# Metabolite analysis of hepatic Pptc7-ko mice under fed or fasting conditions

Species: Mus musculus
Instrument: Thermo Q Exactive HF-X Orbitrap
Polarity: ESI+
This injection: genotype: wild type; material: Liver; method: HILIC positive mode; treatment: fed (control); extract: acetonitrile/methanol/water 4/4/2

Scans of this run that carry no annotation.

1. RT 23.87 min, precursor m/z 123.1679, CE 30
strong (>30%): 82.053
weak (<5%): 50.965

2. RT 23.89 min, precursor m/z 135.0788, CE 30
strong (>30%): 93.045 94.053 135.079
medium (5-30%): 84.032 108.043
weak (<5%): 83.024 107.086 108.068 95.061 79.055 68.037 107.061 120.056 93.070

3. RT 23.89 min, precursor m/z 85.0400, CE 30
strong (>30%): 85.040
weak (<5%): 57.034 57.053 67.055 56.050 68.025 57.045 57.070

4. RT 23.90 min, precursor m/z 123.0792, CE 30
strong (>30%): 82.053
weak (<5%): 85.895 89.021

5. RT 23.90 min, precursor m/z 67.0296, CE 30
strong (>30%): 67.030
weak (<5%): 67.055 67.065 66.993

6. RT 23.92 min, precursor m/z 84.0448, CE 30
strong (>30%): 84.045
medium (5-30%): 56.050
weak (<5%): 53.003

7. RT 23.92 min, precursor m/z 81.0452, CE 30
strong (>30%): 54.035 81.045
medium (5-30%): 79.055
weak (<5%): 53.998 53.039

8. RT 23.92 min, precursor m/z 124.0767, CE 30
strong (>30%): 83.061 83.056 82.053

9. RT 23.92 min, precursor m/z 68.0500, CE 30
strong (>30%): 68.050 68.033
medium (5-30%): 68.027
weak (<5%): 67.030

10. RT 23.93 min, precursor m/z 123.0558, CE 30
strong (>30%): 82.053
weak (<5%): 110.962 121.117

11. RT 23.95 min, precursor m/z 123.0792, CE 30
strong (>30%): 82.053
weak (<5%): 123.079 106.029 121.121 111.926

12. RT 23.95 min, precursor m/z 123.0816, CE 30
strong (>30%): 83.061 83.056 82.053
medium (5-30%): 107.287 85.832 59.338 52.576 50.631 88.273

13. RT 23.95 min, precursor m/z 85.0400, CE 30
strong (>30%): 85.040
weak (<5%): 57.034 67.055 57.053 68.025

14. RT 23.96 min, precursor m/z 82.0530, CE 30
strong (>30%): 82.053 55.038
medium (5-30%): 54.034 67.030

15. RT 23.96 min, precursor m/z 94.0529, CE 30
strong (>30%): 94.053 53.027 52.019 67.042
medium (5-30%): 54.034 70.029 84.032
weak (<5%): 66.034 83.025 79.055 68.050

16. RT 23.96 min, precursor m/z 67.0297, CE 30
strong (>30%): 67.030
weak (<5%): 67.055 66.994 67.065

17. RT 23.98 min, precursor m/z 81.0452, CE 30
strong (>30%): 54.035 81.045
medium (5-30%): 79.055
weak (<5%): 53.998 53.039

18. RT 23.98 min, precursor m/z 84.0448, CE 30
strong (>30%): 84.045
medium (5-30%): 56.050
weak (<5%): 53.003

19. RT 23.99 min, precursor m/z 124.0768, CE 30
strong (>30%): 83.061 83.056
medium (5-30%): 82.053 50.900

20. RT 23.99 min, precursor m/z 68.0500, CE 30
strong (>30%): 68.050 68.033
medium (5-30%): 68.027
weak (<5%): 67.030 68.086

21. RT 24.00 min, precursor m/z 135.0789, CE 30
strong (>30%): 94.053 93.045 135.079
medium (5-30%): 84.032 108.043
weak (<5%): 107.086 95.061 108.068 68.037 83.024 93.070 120.055 79.055 116.886

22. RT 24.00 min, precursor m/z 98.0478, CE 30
strong (>30%): 81.045 57.045 98.048
medium (5-30%): 56.038 54.035 71.061 57.022
weak (<5%): 55.030 70.066 58.053 55.019

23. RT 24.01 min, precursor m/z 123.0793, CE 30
strong (>30%): 82.053
weak (<5%): 93.994 111.872 88.892 87.879

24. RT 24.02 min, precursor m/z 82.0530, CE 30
strong (>30%): 82.053 54.034 55.038
medium (5-30%): 67.030 55.031 66.955 66.918

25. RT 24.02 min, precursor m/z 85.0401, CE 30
strong (>30%): 85.040
weak (<5%): 57.034 57.053 67.055 57.071 68.025 56.050

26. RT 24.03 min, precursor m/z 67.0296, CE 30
strong (>30%): 67.030
weak (<5%): 67.055 67.065

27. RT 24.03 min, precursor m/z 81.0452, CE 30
strong (>30%): 54.035 81.045
weak (<5%): 79.055 53.998 53.039

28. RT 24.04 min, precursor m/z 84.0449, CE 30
strong (>30%): 84.045 56.050
weak (<5%): 53.003

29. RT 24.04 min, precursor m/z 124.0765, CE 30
strong (>30%): 83.061 83.056
medium (5-30%): 82.053

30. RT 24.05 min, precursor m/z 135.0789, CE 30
strong (>30%): 93.045 94.053 135.079
medium (5-30%): 84.032 108.043
weak (<5%): 107.086 68.037 95.061 83.024 108.068 107.061 79.055 100.960 67.042

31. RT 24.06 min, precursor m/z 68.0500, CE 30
strong (>30%): 68.050 68.033
medium (5-30%): 68.027
weak (<5%): 67.030 68.086

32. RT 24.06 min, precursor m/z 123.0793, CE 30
strong (>30%): 82.053
weak (<5%): 123.079 115.112 116.905 93.069

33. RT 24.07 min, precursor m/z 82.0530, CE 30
strong (>30%): 82.053 55.038 54.035
medium (5-30%): 67.030 68.026

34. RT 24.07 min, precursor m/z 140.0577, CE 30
strong (>30%): 140.058 58.029 81.021 99.056
medium (5-30%): 69.993 99.032 122.047
weak (<5%): 57.045 98.072 98.048 53.027 95.061

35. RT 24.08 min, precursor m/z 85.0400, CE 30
strong (>30%): 85.040
weak (<5%): 57.034 57.053 67.055

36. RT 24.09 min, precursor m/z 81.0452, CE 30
strong (>30%): 54.035 81.045
weak (<5%): 79.055 53.998 53.039

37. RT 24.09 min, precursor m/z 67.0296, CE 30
strong (>30%): 67.030
weak (<5%): 67.055

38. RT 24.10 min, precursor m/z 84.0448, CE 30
strong (>30%): 84.045
medium (5-30%): 56.050
weak (<5%): 53.003

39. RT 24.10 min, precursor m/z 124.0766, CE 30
strong (>30%): 83.061 83.057
medium (5-30%): 82.053 114.899

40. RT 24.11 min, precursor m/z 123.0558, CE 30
strong (>30%): 82.053
weak (<5%): 123.055 79.055 55.902

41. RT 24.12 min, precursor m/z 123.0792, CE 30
strong (>30%): 82.053
weak (<5%): 123.079 88.111 51.003

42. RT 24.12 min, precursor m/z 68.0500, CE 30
strong (>30%): 68.050 68.033
medium (5-30%): 68.027
weak (<5%): 67.030 68.087

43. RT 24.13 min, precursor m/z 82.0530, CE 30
strong (>30%): 82.053 55.038 54.035
medium (5-30%): 67.030 55.018 55.032 53.998

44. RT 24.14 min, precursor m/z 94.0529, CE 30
strong (>30%): 94.053 53.027 52.019 67.042
medium (5-30%): 54.034 84.032 70.029
weak (<5%): 66.034 83.024 68.037 79.055 82.071 58.031

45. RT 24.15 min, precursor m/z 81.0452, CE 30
strong (>30%): 54.035 81.045
weak (<5%): 79.055 53.998 53.039

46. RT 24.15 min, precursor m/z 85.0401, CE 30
strong (>30%): 85.040
weak (<5%): 57.053 57.034 67.055 68.025 57.045 56.050

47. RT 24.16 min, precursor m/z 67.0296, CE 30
strong (>30%): 67.030
weak (<5%): 65.039

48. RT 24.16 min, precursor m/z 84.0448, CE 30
strong (>30%): 84.045
medium (5-30%): 56.050
weak (<5%): 53.003

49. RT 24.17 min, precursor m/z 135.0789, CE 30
strong (>30%): 93.045 94.053 135.079
medium (5-30%): 108.043 84.032
weak (<5%): 107.086 68.037 95.061 107.061 108.069 110.029

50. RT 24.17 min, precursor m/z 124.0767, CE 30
strong (>30%): 83.061
medium (5-30%): 83.056 82.053 105.042 104.971 85.889

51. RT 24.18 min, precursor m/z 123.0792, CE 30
strong (>30%): 82.053
weak (<5%): 90.905 104.095 117.968

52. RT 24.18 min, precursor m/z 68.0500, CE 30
strong (>30%): 68.050 68.033
medium (5-30%): 68.027
weak (<5%): 67.030

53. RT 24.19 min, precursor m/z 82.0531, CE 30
strong (>30%): 82.053 55.038 54.035
medium (5-30%): 55.019 51.051

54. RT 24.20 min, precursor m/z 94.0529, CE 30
strong (>30%): 94.053 53.027 52.019 67.042
medium (5-30%): 54.034 84.032 70.029
weak (<5%): 83.024 66.034 69.021 68.038 85.890 68.025 66.047

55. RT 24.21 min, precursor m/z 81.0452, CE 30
strong (>30%): 54.035 81.045
weak (<5%): 79.055 53.998

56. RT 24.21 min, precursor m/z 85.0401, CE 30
strong (>30%): 85.040
weak (<5%): 57.034 67.055 57.054

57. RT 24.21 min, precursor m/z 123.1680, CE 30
strong (>30%): 82.053
weak (<5%): 114.222 70.859 56.582 68.655 58.503 74.671 86.446

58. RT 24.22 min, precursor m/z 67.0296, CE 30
strong (>30%): 67.030
weak (<5%): 65.039

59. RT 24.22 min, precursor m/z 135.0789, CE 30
strong (>30%): 93.045 94.053 135.079
medium (5-30%): 84.032 108.043
weak (<5%): 68.037 107.086 79.055 108.068 83.024 95.061 120.056 56.038 93.070

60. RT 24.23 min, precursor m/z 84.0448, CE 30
strong (>30%): 84.045
medium (5-30%): 56.050
weak (<5%): 53.003

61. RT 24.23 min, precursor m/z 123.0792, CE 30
strong (>30%): 82.053
weak (<5%): 107.289 73.431 67.762 83.793

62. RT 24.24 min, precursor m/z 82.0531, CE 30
strong (>30%): 82.053 55.038
medium (5-30%): 54.034 67.030

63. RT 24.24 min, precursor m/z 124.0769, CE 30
strong (>30%): 83.061
medium (5-30%): 83.056 82.053

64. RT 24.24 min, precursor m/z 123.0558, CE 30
strong (>30%): 82.053
weak (<5%): 120.750 66.747 116.548 62.779

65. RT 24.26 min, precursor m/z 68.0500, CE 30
strong (>30%): 68.050 68.033
medium (5-30%): 68.027
weak (<5%): 67.030 68.086

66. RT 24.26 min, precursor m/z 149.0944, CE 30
strong (>30%): 67.030
medium (5-30%): 121.029 121.040 108.068 65.039
weak (<5%): 108.056 93.034 63.047 108.065

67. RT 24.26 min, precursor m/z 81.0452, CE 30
strong (>30%): 54.035 81.045
weak (<5%): 79.055 53.998

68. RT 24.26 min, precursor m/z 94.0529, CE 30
strong (>30%): 94.053 53.027 52.019 67.042
medium (5-30%): 54.034 70.029 84.032
weak (<5%): 83.024 68.037 66.034 66.047 79.029 59.062 53.982

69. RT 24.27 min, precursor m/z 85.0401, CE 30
strong (>30%): 85.040
weak (<5%): 57.053 67.055 57.034 68.025 57.045 57.071

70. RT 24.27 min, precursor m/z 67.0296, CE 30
strong (>30%): 67.030
weak (<5%): 67.055 67.065

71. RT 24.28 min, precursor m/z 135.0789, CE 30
strong (>30%): 93.045 94.053 135.079
medium (5-30%): 108.043 84.032
weak (<5%): 107.086 68.037 108.069 79.055 95.061 83.024 76.897 98.894 82.925

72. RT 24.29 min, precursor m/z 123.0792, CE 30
strong (>30%): 82.053
weak (<5%): 123.079 104.060 114.014

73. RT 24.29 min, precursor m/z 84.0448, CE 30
strong (>30%): 84.045
medium (5-30%): 56.050
weak (<5%): 53.003

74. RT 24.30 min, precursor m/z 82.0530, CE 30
strong (>30%): 82.053 55.038 54.034
medium (5-30%): 59.901 63.905

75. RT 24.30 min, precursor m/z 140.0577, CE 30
strong (>30%): 58.029 140.058 81.021 99.056
medium (5-30%): 99.032 69.993 122.048 57.045
weak (<5%): 98.072 122.071 112.895 85.069 98.048 112.076

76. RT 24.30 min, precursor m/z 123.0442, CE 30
strong (>30%): 82.053
weak (<5%): 64.785 93.608 118.799 107.293 90.589 80.272 115.783 111.171 77.519

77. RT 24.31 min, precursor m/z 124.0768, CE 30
strong (>30%): 83.061 83.056
medium (5-30%): 82.053 115.914 77.938 59.080

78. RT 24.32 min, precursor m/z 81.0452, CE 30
strong (>30%): 54.035 81.045
weak (<5%): 79.055 53.998 53.039

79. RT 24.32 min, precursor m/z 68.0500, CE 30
strong (>30%): 68.050 68.033
medium (5-30%): 68.027
weak (<5%): 67.030

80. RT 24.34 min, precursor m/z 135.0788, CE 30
strong (>30%): 93.045 94.053 135.079
medium (5-30%): 84.032 108.043
weak (<5%): 107.086 95.061 83.024 68.037 108.068 79.055 56.038 109.040 108.064

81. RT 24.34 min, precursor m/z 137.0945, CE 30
strong (>30%): 55.042 137.095
medium (5-30%): 54.034 95.061 109.064
weak (<5%): 68.050 81.070 96.056 95.086 93.070 68.037 110.071 120.056 96.068

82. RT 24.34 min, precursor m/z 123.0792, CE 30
strong (>30%): 82.053
weak (<5%): 123.079 66.922 67.054

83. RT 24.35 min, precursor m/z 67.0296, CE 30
strong (>30%): 67.030
weak (<5%): 67.055 67.065

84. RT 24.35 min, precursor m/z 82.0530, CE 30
strong (>30%): 82.053 55.038
medium (5-30%): 54.034 53.998 67.030

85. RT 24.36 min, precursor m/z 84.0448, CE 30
strong (>30%): 84.045
medium (5-30%): 56.050
weak (<5%): 53.003

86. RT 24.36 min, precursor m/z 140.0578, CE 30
strong (>30%): 140.058 58.029 81.021
medium (5-30%): 99.056 69.993 122.047 99.032
weak (<5%): 57.045 98.072 53.027 122.071 98.048 94.053 129.123

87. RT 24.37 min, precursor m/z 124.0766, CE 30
strong (>30%): 83.061 83.056
medium (5-30%): 82.053 106.122 85.892 58.027

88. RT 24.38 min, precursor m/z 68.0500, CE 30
strong (>30%): 68.050 68.033
medium (5-30%): 68.027
weak (<5%): 67.030

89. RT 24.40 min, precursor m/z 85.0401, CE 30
strong (>30%): 85.040
weak (<5%): 57.053 57.034 67.055 57.070 57.045

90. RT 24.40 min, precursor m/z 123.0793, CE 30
strong (>30%): 82.053
weak (<5%): 70.308 114.755 123.079 109.396 117.962 55.556 54.230 116.689 106.645 79.140 57.122

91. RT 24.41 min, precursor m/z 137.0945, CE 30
strong (>30%): 55.042 137.095
medium (5-30%): 54.034 95.061 68.050
weak (<5%): 95.086 93.070 96.056 81.070 91.055 110.071 109.065 68.038 109.101
